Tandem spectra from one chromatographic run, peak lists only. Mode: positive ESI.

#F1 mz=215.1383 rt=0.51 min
strong (>30%): 215.1349
medium (5-30%): 83.0845 126.0732 133.0135 137.0872 147.1118 155.0259 168.0651 170.0631 170.1056 172.0296 173.0266 175.0465 177.0433 185.9247 197.0183 198.0720
weak (<5%): 97.0720 122.0593 169.9290

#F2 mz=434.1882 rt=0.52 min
strong (>30%): 434.1867
medium (5-30%): 109.0287 127.0813 128.0909 129.1354 130.0870 131.9797 137.0487 140.0558 151.0390 158.9255 169.0966 173.0894 178.0202 181.0342 185.0564 187.1130 193.0507 197.1559 201.1213 213.0830 219.0994 220.1015 232.0203 234.9826 246.1317 261.0371 272.7104 289.0693 304.1136 306.1205 325.1756 352.9006 392.1844 392.2168 410.0518

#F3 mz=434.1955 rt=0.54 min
strong (>30%): 82.0397 113.0874 126.0526 127.0871 152.0922 158.0641 159.0575 160.0598 164.8737 165.0536 168.1133 169.0916 170.1036 185.0186 196.1452 201.0658 201.0866 210.9482 213.9480 218.1063 219.0839 227.9802 252.9763 257.1930 258.1984 297.0594 315.0129 323.1574 338.8868 350.2179 372.4063 386.9873 398.9944 401.1480 415.0508 415.2549

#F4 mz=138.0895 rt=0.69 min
strong (>30%): 138.0898
medium (5-30%): 79.0174 114.9630 126.0272 126.0459

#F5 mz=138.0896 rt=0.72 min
strong (>30%): 138.0910
weak (<5%): 90.9400 120.0245 121.0451 121.0969

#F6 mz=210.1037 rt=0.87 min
strong (>30%): 103.0378 163.0948
medium (5-30%): 87.0421 89.0574 91.0672 97.0987 103.0748 107.0718 121.0481 133.0820 147.0577 164.0950 191.0887 195.1174 204.9703
weak (<5%): 77.0597 99.0785 104.0405 131.0706 151.0889 162.9264 177.1055 181.0673 182.1206 193.0819

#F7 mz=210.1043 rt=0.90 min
strong (>30%): 87.0432 103.0377 163.0935
medium (5-30%): 89.0577 90.0619 102.9668 103.0744 104.0535 107.0633 133.0852 147.0606 163.0524 164.1001 177.1112 191.0454 191.0883 195.1236
weak (<5%): 75.0428 104.0776 129.0681 139.9630 175.1104 185.9265 191.0634 192.0881 192.1383 204.9776 210.1073

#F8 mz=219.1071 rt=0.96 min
strong (>30%): 217.1053 219.1074
medium (5-30%): 124.0739 127.0838 130.0419 133.1021 152.9642 184.0957 201.0105 207.0421

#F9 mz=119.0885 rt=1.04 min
strong (>30%): 82.9340 91.0544

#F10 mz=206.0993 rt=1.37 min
strong (>30%): 188.0698
medium (5-30%): 118.0607 132.0737 144.0797 146.0595 170.0615 189.0712
weak (<5%): 86.0902 102.9296 119.0682 128.0454 130.0608 131.0003 142.0597 143.0719 144.9695 147.0553 159.0892 160.0956 171.0573 192.0453 206.1014

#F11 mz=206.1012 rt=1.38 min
strong (>30%): 146.0578 188.0680
medium (5-30%): 143.0701 144.0793 159.0897 170.0592 189.0732 206.1024
weak (<5%): 117.0550 118.0613 132.0818 142.0597 143.9992 190.0664 191.0356

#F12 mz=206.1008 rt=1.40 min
strong (>30%): 188.0696
medium (5-30%): 118.0634 146.0599 159.0910 189.0714
weak (<5%): 115.0506 117.0569 142.0613 143.0709 144.0793 191.1083

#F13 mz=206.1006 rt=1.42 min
strong (>30%): 146.0603 188.0693
medium (5-30%): 118.0643 144.0774 159.0900 189.0737
weak (<5%): 97.9699 115.0520 117.0532 123.1133 127.0572 132.0801 142.0550 143.0739 145.0412 206.1003

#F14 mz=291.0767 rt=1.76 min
strong (>30%): 289.0890 291.0735
medium (5-30%): 95.0810 133.0201 140.0560 156.0054 177.0460 177.1640 190.9755 201.0682 207.0517 209.0302 221.0698 224.0535 231.0838 233.0784 265.1047 267.0989 288.1132
weak (<5%): 113.0597 115.0054 151.0186 159.0318 161.0091 169.0358 171.0135 185.8922 186.0230 195.0579 225.1592 232.0817 250.9368 254.9386 263.0001 277.0477 289.0399

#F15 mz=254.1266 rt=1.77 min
strong (>30%): 89.0581 103.0373 121.0842 133.0849 207.1220 239.1477
medium (5-30%): 87.0432 131.0677 134.0898 147.0651 151.0955 163.0962 177.1115 195.1226 208.1209 235.1166
weak (<5%): 103.0742 107.0686 119.0192 119.0665 152.0960 176.0210 191.0926 231.0357 254.1236

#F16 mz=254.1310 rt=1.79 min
strong (>30%): 89.0585 103.0372 133.0850 207.1215 239.1482
medium (5-30%): 87.0423 103.0738 107.0675 119.0686 121.0833 131.0682 134.0842 147.0637 151.0975 163.0946 177.1145 191.0867 195.1236 235.1160
weak (<5%): 77.0596 100.0067 102.9319 104.0405 105.0339 122.0861 146.0958 165.0728 182.9110 208.0962 208.1241 209.1047 209.1292 222.0373 236.1187 237.8816 240.1472

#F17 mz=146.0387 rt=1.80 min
strong (>30%): 113.0344 117.0394 126.0427 146.0410
medium (5-30%): 91.0215 98.9844 100.0254 100.9836 106.1258 107.0163 110.0688 115.0037 119.0823 120.0280 123.0350 129.0302 132.9788 133.0160 133.0348 134.0322

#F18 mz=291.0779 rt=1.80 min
strong (>30%): 289.0878
medium (5-30%): 221.0702 231.0815 251.0820 289.0497 291.0784
weak (<5%): 116.0650 133.0196 145.0165 151.0313 159.0329 159.0934 163.0261 175.0235 177.0416 197.0063 203.0557 207.0493 223.0491 227.0955 233.1317 243.0849 264.1107 270.1145

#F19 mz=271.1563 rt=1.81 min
strong (>30%): 103.0377 253.1268
medium (5-30%): 87.0418 89.0583 121.0843 131.0676 133.0854 147.0656 207.1209 235.1167 254.1295
weak (<5%): 119.0689 163.0947 177.1137 191.0895 207.0933 208.1241 236.1170 255.1276

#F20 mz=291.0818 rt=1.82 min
strong (>30%): 289.0882 291.0817
medium (5-30%): 151.0260 221.0670 231.0834
weak (<5%): 115.0043 149.0891 159.0268 159.0969 177.0363 193.0871 215.9925 246.1326 248.0562 265.0904 268.1205

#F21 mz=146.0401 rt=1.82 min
strong (>30%): 126.0463 133.0305 146.0402
medium (5-30%): 85.0457 85.9604 115.0022 122.0132 124.0273 126.0258 141.0273

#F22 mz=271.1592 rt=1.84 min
strong (>30%): 103.0379 207.1214 253.1275
medium (5-30%): 87.0420 89.0585 121.0837 131.0684 133.0842 147.0673 235.1158 254.1299
weak (<5%): 107.0716 119.0668 151.0929 163.0966 191.0857 192.0976 208.1231 236.1225 255.1339

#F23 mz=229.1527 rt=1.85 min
strong (>30%): 86.0947 116.0691 229.1523
medium (5-30%): 87.1000 95.0455 119.9750 138.0888 181.9532 206.9790 212.2040 223.0480
weak (<5%): 81.0707 192.1405 194.9819 205.9580 212.9210 214.0569

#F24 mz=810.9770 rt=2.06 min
strong (>30%): 138.0525 170.0796 188.0904 608.2284
medium (5-30%): 110.0583 126.0595 128.0712 139.0554 168.0654 186.0753 189.0967 200.0540 204.0885 218.0645 405.1611 421.1533 465.1294 609.2437 693.1725 743.0381
weak (<5%): 84.0426 99.9791 157.9191 188.0506 197.9115 219.0706 270.9315 599.2152 609.1722 609.3564 612.0675 716.7640 754.9878 765.8182 772.0527 791.2272

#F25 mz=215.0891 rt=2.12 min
strong (>30%): 215.0878
medium (5-30%): 102.9674 117.0559 146.9964 169.0271 193.0216 201.0623 209.0650

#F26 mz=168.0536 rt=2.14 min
strong (>30%): 168.0526
medium (5-30%): 126.0431 135.0507 139.0522 144.9948 146.0412
weak (<5%): 84.9580 108.0584 128.0297 128.1687 130.1433 136.0847 143.9647 150.0522 151.0323 159.0339 162.0023

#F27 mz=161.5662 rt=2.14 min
strong (>30%): 126.0429 139.0513 148.0567
medium (5-30%): 95.0243 100.9913 111.0345 113.0371 117.0351 118.9990 125.9976 131.0719 133.0172 135.0477 139.9627 143.0023 145.0120 149.0589 153.9631 156.1910 159.0349

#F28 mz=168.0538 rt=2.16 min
strong (>30%): 168.0538
medium (5-30%): 126.0432 139.0510 148.0551
weak (<5%): 82.0140 84.9597 88.9867 97.0659 113.0347 115.0048 116.9671 117.0362 119.0002 132.9767 133.0249 135.0477 139.0099 142.0355 143.9937 145.0183 146.0380 150.9854 151.0238 154.0648 155.0436 162.0062 162.9668 163.0259 164.0677

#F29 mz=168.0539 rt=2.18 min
strong (>30%): 168.0532
medium (5-30%): 84.9571 126.0434 139.0518 146.0382 148.0560
weak (<5%): 100.9893 104.0315 114.9687 135.0489 143.9965 145.0095 146.1809 148.1585 149.0219 150.0230 151.0165 155.0500 164.0286

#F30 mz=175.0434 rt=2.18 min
strong (>30%): 155.0465 175.0429
medium (5-30%): 126.0409 142.0380 146.0406
weak (<5%): 113.0337 132.0421 132.9576 132.9790 133.0151 133.0384 134.9733 135.0471 148.9629 150.9917 151.0266 156.0969 161.0397 170.0068

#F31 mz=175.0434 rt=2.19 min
strong (>30%): 175.0439
medium (5-30%): 126.0416 133.0314 146.0412 155.0462
weak (<5%): 99.0796 117.0377 121.0285 129.0677 142.0357 145.0173 146.9962 151.0220 157.0154 169.9489 170.0500

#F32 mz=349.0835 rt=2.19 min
strong (>30%): 349.0823
medium (5-30%): 177.0432 189.0477 191.1168 195.0531 221.0698 291.0804
weak (<5%): 100.9902 109.0491 115.0055 118.9831 133.0147 159.0652 160.0716 161.0096 169.0451 176.1184 203.0608 205.0350 210.9411 213.0630 219.0513 231.1516 236.0415 239.0781 245.0959 256.0904 265.0543 265.0913 271.9399 298.0150 305.1468 333.2411 336.1124 347.0877 347.1281

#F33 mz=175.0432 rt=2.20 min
strong (>30%): 175.0427
medium (5-30%): 126.0429 146.0387
weak (<5%): 89.0568 100.0291 108.0353 113.0356 124.0272 133.0311 147.0703 156.1049 158.9950 162.0252 168.9951

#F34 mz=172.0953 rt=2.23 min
strong (>30%): 126.0892 172.0956
medium (5-30%): 83.0799 97.0048 125.9622 128.9848 134.9783 144.9817 150.0107

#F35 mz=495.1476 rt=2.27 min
strong (>30%): 495.1487
medium (5-30%): 375.1952
weak (<5%): 128.0632 131.0077 133.1013 139.0550 142.9424 165.0874 171.0211 187.1134 190.1179 196.1322 197.0039 212.1024 227.2080 232.1009 237.0674 249.1309 265.1061 271.1021 272.2017 280.1015 291.1480 306.1137 332.1787 366.1915 371.1636 371.2278 373.2225 390.9116 446.1862 448.1020 461.0770 471.8059 493.1334 493.1871

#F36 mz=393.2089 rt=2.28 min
strong (>30%): 393.2127
medium (5-30%): 79.0186 87.0571 104.0524 107.0863 130.0626 147.0403 159.0867 165.0281 167.0320 167.9461 182.1187 227.1145 237.0845 237.9598 247.1054 249.0970 269.0674 280.9217 281.0693 302.0186 307.0326 319.0584 335.1524 336.1440 347.1692 359.1591 360.2490 374.1352 391.1082 391.1484

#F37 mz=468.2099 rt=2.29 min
strong (>30%): 371.2256 388.2556
medium (5-30%): 89.0563 133.0867 135.0944 153.0882 207.0738 213.0940 221.1311 283.1862 296.1915 320.1312 327.0913 327.1987 351.1067 352.0819 371.8470 372.2108 394.1717 395.1034 414.0572 425.0262 444.8856 449.2083 465.2390 466.1825
weak (<5%): 134.0622 259.1021 272.9407 273.9358 293.0798 316.7990 331.2262 371.0650 373.2227 406.1448

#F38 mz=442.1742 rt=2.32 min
strong (>30%): 100.0187 146.0265 442.1687
medium (5-30%): 90.0523 133.0771 147.0262 148.0212 168.8790 187.0274 192.8885 209.1041 215.1375 226.0711 229.0641 231.0607 263.1337 266.1124 275.0888 279.1345 297.1145 297.1521 301.1181 326.9634 351.0450 361.2806 364.1697 370.1524 371.1946 372.9287 374.7682 384.8569 409.1371 421.2208 424.1365 425.3549 439.8019

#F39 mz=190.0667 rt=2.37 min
strong (>30%): 161.0636 190.0672
medium (5-30%): 126.0430 139.0502 144.0428 148.0559 168.0546
weak (<5%): 100.0262 103.0336 107.0510 114.9685 127.0441 129.0386 137.0088 138.0520 145.0179 146.0365 161.0084 163.0264 171.0644 173.0690 174.0758 177.0397 181.0355

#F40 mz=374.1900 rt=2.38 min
strong (>30%): 103.0376 309.1533 355.1584
medium (5-30%): 87.0426 103.0734 104.0417 133.0846 147.0635 163.0957 191.0907 207.1226 235.1164 279.1427 310.1563 319.1349 356.1620 372.1856
weak (<5%): 89.0584 119.0689 121.0843 131.0683 147.1006 175.0957 236.1213 251.1465 253.1236 261.1290 280.1463 297.1531 327.1642 357.1617

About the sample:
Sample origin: Homo sapiens
Instrument: maXis impact HD
Preparation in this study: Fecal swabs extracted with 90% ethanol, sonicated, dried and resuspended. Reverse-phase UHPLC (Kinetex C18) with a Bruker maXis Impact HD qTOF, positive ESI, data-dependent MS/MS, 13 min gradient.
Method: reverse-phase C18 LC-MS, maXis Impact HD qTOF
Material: stool (fecal swab)
Extract: 90% ethanol-water
Data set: American Gut Phase 1 - Metabolomics
